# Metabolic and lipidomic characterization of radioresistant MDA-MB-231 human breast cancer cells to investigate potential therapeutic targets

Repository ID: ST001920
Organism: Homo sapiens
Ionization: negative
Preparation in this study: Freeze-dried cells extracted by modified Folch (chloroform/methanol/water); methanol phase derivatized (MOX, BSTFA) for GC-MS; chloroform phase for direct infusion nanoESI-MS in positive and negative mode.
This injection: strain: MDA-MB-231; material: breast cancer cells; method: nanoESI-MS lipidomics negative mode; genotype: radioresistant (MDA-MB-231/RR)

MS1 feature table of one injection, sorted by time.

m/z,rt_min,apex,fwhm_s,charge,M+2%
552.1,0.02,3.9e3,1,-,-
599.7,0.02,2.8e3,2,-,-
620.2,0.02,2.5e3,1,-,-
747.7,0.02,6.8e3,2,-,-
1064.7,0.02,4.1e3,9,-,-
818.4,0.02,5.1e3,1,-,-
558.0,0.02,4.2e3,6,-,-
1034.7,0.02,2.5e3,2,-,-
1034.4,0.02,2.4e3,1,-,-
840.6,0.03,2.8e3,1,-,-
1014.6,0.03,3.0e3,10,-,-
733.5,0.03,2.6e3,3,-,-
1064.2,0.03,4.3e3,6,1,-
766.5,0.03,4.0e3,5,1,-
510.8,0.03,3.2e3,1,-,-
1012.4,0.03,2.8e3,6,-,-
614.0,0.03,4.6e3,3,-,-
581.5,0.03,2.9e3,2,-,-
551.7,0.03,2.9e3,6,-,-
782.9,0.04,2.8e3,5,-,-
818.4,0.04,5.9e3,5,-,-
833.7,0.04,4.4e3,7,-,-
1040.5,0.04,3.7e3,3,-,-
745.6,0.04,3.1e3,2,-,-
751.5,0.04,3.1e3,1,-,-
600.9,0.04,2.6e3,2,-,-
610.1,0.04,6.8e3,1,-,-
593.7,0.04,5.7e3,1,-,-
718.5,0.04,5.7e3,1,1,-
805.5,0.04,3.7e3,1,-,-
811.0,0.04,2.9e3,2,-,-
816.7,0.04,2.8e3,2,-,-
865.5,0.04,2.8e3,2,1,-
556.7,0.04,5.6e3,9,-,-
774.7,0.04,3.2e3,1,-,-
1093.6,0.04,2.7e3,3,-,-
1112.6,0.04,2.6e3,3,-,-
887.6,0.05,6.2e3,7,-,-
510.3,0.05,3.9e3,6,-,-
600.2,0.05,3.5e3,3,-,-
1069.1,0.05,3.1e3,5,-,-
626.4,0.05,3.0e3,3,-,-
656.1,0.05,2.6e3,5,-,-
719.8,0.05,2.5e3,1,-,-
1069.4,0.05,4.1e3,1,-,-
832.6,0.05,3.8e3,1,-,-
1088.0,0.05,3.4e3,3,-,-
633.8,0.05,3.0e3,3,-,-
1078.6,0.05,2.8e3,2,-,-
1060.4,0.05,2.8e3,9,-,-
782.1,0.05,2.6e3,2,-,-
571.9,0.05,2.4e3,1,-,-
538.0,0.05,6.1e3,15,-,-
642.1,0.05,3.2e3,4,-,-
744.7,0.05,2.9e3,1,-,-
631.6,0.05,2.8e3,1,-,-
762.8,0.05,2.7e3,1,-,-
534.4,0.05,6.5e3,4,-,-
535.7,0.05,5.2e3,2,-,-
549.1,0.05,3.7e3,6,-,-
830.8,0.05,3.4e3,3,-,-
1038.3,0.05,3.2e3,6,-,-
1037.0,0.05,2.9e3,11,-,-
576.8,0.05,2.6e3,3,-,-
809.8,0.06,5.5e3,4,-,-
747.2,0.06,4.6e3,1,-,-
633.1,0.06,4.1e3,2,-,-
804.6,0.06,3.6e3,4,-,-
749.5,0.06,3.5e3,5,-,-
751.5,0.06,2.8e3,10,-,-
1042.6,0.06,2.7e3,2,-,-
693.5,0.06,2.6e3,6,-,-
659.0,0.06,2.5e3,10,-,-
1039.7,0.06,2.9e3,5,-,-
821.5,0.06,2.9e3,2,-,-
1057.5,0.06,2.6e3,3,-,-
783.3,0.06,3.9e3,4,-,-
762.4,0.06,3.3e3,12,-,-
773.5,0.06,2.6e3,4,-,-
604.2,0.06,2.6e3,4,-,-
568.0,0.06,4.4e3,6,-,-
575.9,0.06,4.2e3,5,-,-
1089.3,0.06,3.3e3,6,-,-
1054.9,0.06,2.8e3,4,-,-
1088.6,0.06,2.7e3,4,-,-
887.1,0.06,2.6e3,1,-,-
612.5,0.06,5.4e3,1,-,-
632.6,0.06,4.3e3,1,-,-
550.0,0.06,4.0e3,1,-,-
634.6,0.06,3.1e3,7,-,-
1013.5,0.06,3.1e3,4,-,-
1084.8,0.06,2.8e3,3,-,-
592.1,0.07,5.3e3,13,-,-
1036.8,0.07,3.4e3,1,-,-
1069.9,0.07,3.2e3,1,1,-
508.4,0.07,3.2e3,5,-,-
864.7,0.07,3.1e3,4,-,-
1086.7,0.07,2.6e3,1,-,-
812.2,0.07,2.5e3,2,1,-
613.0,0.07,6.2e3,17,-,-
614.1,0.07,4.8e3,5,-,-
592.5,0.07,3.8e3,1,-,-
540.3,0.07,3.4e3,4,-,-
820.4,0.07,3.2e3,4,-,-
1035.7,0.07,2.7e3,4,-,-
1059.8,0.07,2.5e3,3,-,-
638.4,0.07,2.5e3,4,-,-
538.9,0.07,6.5e3,9,-,-
593.8,0.07,5.7e3,2,-,-
758.8,0.07,4.8e3,6,-,-
632.1,0.07,4.6e3,11,-,-
806.2,0.07,4.3e3,2,-,-
1059.1,0.07,3.4e3,4,-,-
774.6,0.07,3.3e3,3,-,-
745.6,0.07,3.1e3,3,-,-
551.0,0.07,4.3e3,9,-,-
575.4,0.07,3.1e3,5,-,-
1085.1,0.07,2.6e3,3,-,-
590.4,0.07,5.5e3,3,-,-
805.5,0.07,4.8e3,8,-,-
1040.8,0.07,4.0e3,1,-,-
617.1,0.07,3.9e3,9,-,-
634.0,0.07,3.5e3,9,-,-
637.1,0.07,2.7e3,10,-,-
837.7,0.07,2.6e3,2,-,-
654.2,0.07,2.5e3,6,-,-
757.6,0.08,4.6e3,2,-,-
614.4,0.08,4.0e3,1,-,-
640.0,0.08,3.7e3,10,-,-
811.0,0.08,2.9e3,4,-,-
636.1,0.08,2.7e3,13,-,-
656.5,0.08,2.5e3,5,-,-
1087.0,0.08,3.5e3,4,-,-
816.4,0.08,2.5e3,3,-,-
716.5,0.08,2.4e3,2,-,-
589.1,0.08,4.4e3,4,-,-
615.3,0.08,4.3e3,5,-,-
834.0,0.08,4.0e3,6,-,-
1088.4,0.08,3.5e3,9,-,-
507.2,0.08,3.3e3,4,-,-
550.5,0.08,3.1e3,2,-,-
549.5,0.08,3.1e3,2,-,-
509.0,0.08,5.7e3,8,-,-
757.9,0.08,5.4e3,5,-,-
809.5,0.08,4.8e3,2,-,-
539.4,0.08,4.8e3,1,-,-
549.5,0.08,4.0e3,9,-,-
790.7,0.08,3.5e3,1,-,-
569.2,0.08,3.0e3,3,-,-
611.6,0.09,5.4e3,5,-,-
534.2,0.09,4.7e3,5,-,-
556.4,0.09,4.1e3,1,-,-
596.8,0.09,3.5e3,5,-,-
838.5,0.09,3.2e3,7,-,-
622.4,0.09,2.4e3,5,-,-
582.2,0.09,6.4e3,3,-,-
609.6,0.09,5.9e3,4,-,-
605.0,0.09,3.9e3,4,-,-
592.8,0.09,3.1e3,9,-,-
641.1,0.09,3.1e3,7,-,-
1036.6,0.09,2.7e3,5,-,-
811.2,0.09,2.6e3,2,-,-
1056.4,0.09,2.5e3,2,-,-
580.2,0.09,5.1e3,6,-,-
783.6,0.09,4.0e3,3,-,-
836.7,0.09,3.9e3,3,-,-
592.4,0.09,3.9e3,1,-,-
750.8,0.09,2.8e3,1,-,-
593.8,0.09,6.6e3,1,-,-
616.1,0.09,5.9e3,6,-,-
567.1,0.09,5.8e3,10,-,-
806.7,0.09,5.2e3,6,-,-
1066.2,0.09,4.7e3,7,-,-
783.9,0.09,4.5e3,4,-,-
618.1,0.09,3.4e3,6,-,-
1084.6,0.09,3.0e3,5,-,-
1069.8,0.09,2.9e3,5,-,-
1012.5,0.09,2.8e3,9,-,-
789.9,0.09,2.7e3,2,-,-
888.3,0.09,2.6e3,1,-,-
596.3,0.09,5.7e3,3,-,-
633.1,0.09,5.0e3,1,-,-
748.2,0.09,3.2e3,3,-,-
1030.4,0.09,2.6e3,1,-,-
1086.7,0.09,2.4e3,1,1,-
1059.0,0.10,3.0e3,5,-,-
642.0,0.10,2.8e3,7,-,-
625.8,0.10,2.6e3,4,-,-
886.5,0.10,5.3e3,3,-,-
804.5,0.10,2.9e3,9,-,-
601.0,0.10,2.7e3,5,-,-
624.6,0.10,2.7e3,1,-,-
862.5,0.10,2.6e3,2,-,-
772.5,0.10,2.5e3,6,-,-
1068.7,0.10,3.5e3,3,-,-
838.3,0.10,2.5e3,1,-,-
537.7,0.10,5.9e3,2,-,-
568.4,0.10,4.7e3,2,1,-
578.8,0.10,4.7e3,5,-,-
600.9,0.10,3.3e3,5,-,-
1068.4,0.10,2.5e3,1,-,-
764.4,0.10,2.4e3,2,-,-
595.2,0.10,6.1e3,4,-,-
750.6,0.10,3.8e3,5,-,-
600.0,0.10,3.7e3,3,-,-
523.2,0.10,2.6e3,2,-,-
568.1,0.11,5.6e3,7,-,-
633.0,0.11,5.0e3,10,-,-
749.6,0.11,3.7e3,2,-,-
634.3,0.11,3.4e3,8,-,-
512.1,0.11,2.9e3,5,-,-
865.4,0.11,2.4e3,3,-,-
588.9,0.11,4.1e3,7,-,-
844.5,0.11,3.3e3,6,-,-
548.3,0.11,2.7e3,6,-,-
533.3,0.11,2.6e3,2,-,-
771.6,0.11,2.5e3,5,-,-
559.5,0.11,5.1e3,3,-,-
551.3,0.11,4.5e3,5,-,-
640.1,0.11,3.6e3,9,-,-
599.0,0.11,2.7e3,3,-,-
833.4,0.11,2.5e3,1,-,-
1036.1,0.11,2.5e3,2,-,-
835.8,0.11,3.7e3,5,-,-
864.6,0.11,2.9e3,10,-,-
631.4,0.11,2.8e3,2,-,-
1040.9,0.11,2.8e3,1,-,-
581.5,0.11,2.7e3,3,-,-
1015.5,0.11,2.5e3,1,-,-
886.6,0.12,6.7e3,6,-,-
1091.2,0.12,5.4e3,1,1,-
790.3,0.12,4.9e3,2,1,-
613.9,0.12,4.6e3,13,-,-
597.2,0.12,3.9e3,7,-,-
1062.7,0.12,3.6e3,9,-,-
1043.4,0.12,2.8e3,5,1,-
1058.5,0.12,2.4e3,3,-,-
759.5,0.12,5.7e3,1,-,-
766.6,0.12,4.3e3,7,-,-
845.4,0.12,2.9e3,3,-,-
776.4,0.12,2.8e3,5,-,-
549.0,0.12,3.6e3,4,-,-
577.0,0.12,3.4e3,13,-,-
1061.3,0.12,3.0e3,9,-,-
1058.0,0.12,2.5e3,1,-,-
593.4,0.12,3.9e3,4,-,-
722.5,0.12,3.7e3,4,1,-
831.4,0.12,3.3e3,6,-,-
721.5,0.12,3.1e3,3,-,-
638.1,0.12,2.9e3,4,-,-
837.5,0.12,2.7e3,9,-,-
598.4,0.12,2.6e3,3,-,-
863.6,0.12,4.8e3,3,-,-
557.7,0.12,3.9e3,2,-,-
774.5,0.12,3.8e3,7,-,-
716.5,0.12,2.8e3,4,-,-
883.6,0.12,2.7e3,4,-,-
844.4,0.12,2.5e3,4,-,-
612.4,0.13,5.6e3,1,-,-
888.5,0.13,4.5e3,2,-,-
1042.5,0.13,3.4e3,7,-,-
773.5,0.13,3.3e3,11,-,-
764.4,0.13,2.8e3,6,-,-
1089.5,0.13,2.6e3,7,-,-
579.6,0.13,2.6e3,1,-,-
1060.4,0.13,2.5e3,6,-,-
718.6,0.13,5.7e3,2,-,-
613.9,0.13,5.2e3,3,-,-
749.8,0.13,3.5e3,1,-,-
792.4,0.13,2.9e3,5,-,-
622.0,0.13,2.5e3,6,-,-
718.6,0.13,6.3e3,3,-,-
560.0,0.13,5.7e3,12,-,-
618.2,0.13,3.8e3,3,-,-
816.3,0.13,2.8e3,5,-,-
1039.9,0.13,2.7e3,1,-,-
597.7,0.13,3.9e3,15,-,-
583.6,0.13,6.6e3,2,-,-
580.9,0.13,3.9e3,6,-,-
775.7,0.13,3.7e3,2,-,-
1012.8,0.13,2.5e3,1,-,-
759.5,0.14,6.4e3,3,-,-
785.1,0.14,6.2e3,1,-,-
511.0,0.14,5.5e3,8,-,-
1067.7,0.14,4.8e3,8,-,-
606.1,0.14,4.2e3,5,-,-
511.3,0.14,4.1e3,1,-,-
507.0,0.14,3.5e3,6,-,-
591.7,0.14,3.4e3,3,-,-
1039.5,0.14,3.3e3,2,-,-
667.1,0.14,2.7e3,2,-,-
624.4,0.14,2.6e3,1,-,-
595.1,0.14,4.9e3,3,-,-
748.7,0.14,4.7e3,1,-,-
591.5,0.14,2.7e3,2,-,-
626.1,0.14,2.6e3,5,-,-
1090.7,0.14,2.6e3,7,-,-
1085.1,0.14,2.5e3,6,-,-
635.1,0.14,3.5e3,8,-,-
757.5,0.14,3.2e3,2,-,-
636.8,0.14,3.1e3,3,-,-
693.5,0.14,2.9e3,5,-,-
862.6,0.14,2.9e3,6,-,-
571.0,0.14,2.8e3,1,-,-
819.7,0.14,2.8e3,2,-,-
637.9,0.14,2.7e3,4,-,-
721.5,0.14,2.7e3,8,-,-
621.1,0.14,2.7e3,8,-,-
718.6,0.14,5.5e3,7,-,-
549.9,0.14,4.1e3,2,-,-
834.2,0.14,4.0e3,7,-,-
1038.9,0.14,3.5e3,6,-,-
744.6,0.14,3.5e3,3,-,-
1068.5,0.14,3.4e3,11,-,-
810.9,0.14,2.4e3,1,-,-
790.4,0.15,6.6e3,5,-,-
614.4,0.15,4.5e3,3,-,-
1084.8,0.15,2.9e3,1,1,-
722.6,0.15,2.7e3,3,-,-
771.8,0.15,2.4e3,3,-,-
632.1,0.15,4.0e3,9,-,-
550.9,0.15,3.8e3,6,-,-
539.8,0.15,3.4e3,2,-,-
1038.3,0.15,3.3e3,10,-,-
508.6,0.15,3.3e3,6,-,-
540.3,0.15,3.2e3,1,-,-
746.6,0.15,2.8e3,9,-,-
1059.9,0.15,2.8e3,21,-,-
1090.2,0.15,2.6e3,1,-,-
846.4,0.15,2.6e3,6,-,-
525.0,0.15,2.4e3,1,-,-
746.5,0.15,3.4e3,5,-,-
512.2,0.15,3.2e3,3,-,-
601.0,0.15,3.1e3,5,-,-
589.0,0.15,5.0e3,4,-,-
630.8,0.15,4.8e3,8,-,-
757.8,0.15,4.5e3,4,-,-
1065.1,0.15,3.5e3,3,-,-
766.4,0.15,3.3e3,5,-,-
553.0,0.15,2.6e3,10,-,-
548.1,0.15,2.5e3,3,-,-
760.8,0.15,6.6e3,3,-,-
580.3,0.15,5.1e3,12,-,-
1086.2,0.15,3.2e3,3,-,-
578.6,0.15,2.8e3,1,-,-
838.7,0.15,2.7e3,2,-,-
813.7,0.15,2.4e3,3,-,-
610.8,0.16,6.5e3,1,-,-
818.4,0.16,6.5e3,9,-,-
534.4,0.16,5.2e3,3,-,-
577.5,0.16,4.4e3,2,-,-
789.8,0.16,4.3e3,3,-,-
1040.5,0.16,3.8e3,5,-,-
790.0,0.16,3.7e3,2,-,-
599.9,0.16,3.6e3,1,-,-
1043.6,0.16,2.8e3,6,-,-
555.1,0.16,2.5e3,5,-,-
611.7,0.16,5.1e3,3,-,-
631.1,0.16,4.8e3,4,-,-
597.9,0.16,3.5e3,3,-,-
633.5,0.16,3.3e3,3,-,-
819.0,0.16,2.7e3,4,-,-
618.0,0.16,2.6e3,7,-,-
835.5,0.16,5.5e3,9,-,-
590.1,0.16,5.4e3,5,-,-
550.1,0.16,4.8e3,2,-,-
719.6,0.16,4.0e3,7,-,-
772.4,0.16,3.1e3,3,1,-
641.2,0.16,3.0e3,10,-,-
578.0,0.16,6.8e3,8,-,-
833.8,0.16,4.2e3,25,-,-
615.5,0.16,4.1e3,5,-,-
540.0,0.16,3.6e3,8,-,-
604.9,0.16,3.1e3,3,-,-
605.0,0.16,3.0e3,7,-,-
862.6,0.16,2.4e3,2,-,-
759.4,0.16,5.9e3,6,-,-
761.5,0.16,5.5e3,2,-,-
1064.9,0.16,3.7e3,5,-,-
832.4,0.16,3.2e3,19,-,-
635.1,0.16,3.0e3,6,-,-
1042.5,0.16,2.9e3,6,-,-
639.0,0.16,2.8e3,4,-,-
889.6,0.16,2.5e3,4,-,-
763.5,0.17,2.9e3,2,-,-
1011.6,0.17,2.6e3,2,-,-
581.1,0.17,4.1e3,4,-,-
861.6,0.17,3.4e3,8,-,-
1042.5,0.17,3.1e3,9,-,-
549.4,0.17,2.7e3,1,-,-
570.2,0.17,2.5e3,3,-,-
761.1,0.17,6.2e3,10,-,-
820.4,0.17,3.7e3,3,-,-
576.3,0.17,3.6e3,2,-,-
764.6,0.17,3.5e3,3,-,-
639.0,0.17,3.5e3,1,-,-
716.6,0.17,2.9e3,10,-,-
749.7,0.17,2.8e3,1,-,-
642.1,0.17,2.7e3,9,-,-
818.0,0.17,2.6e3,1,-,-
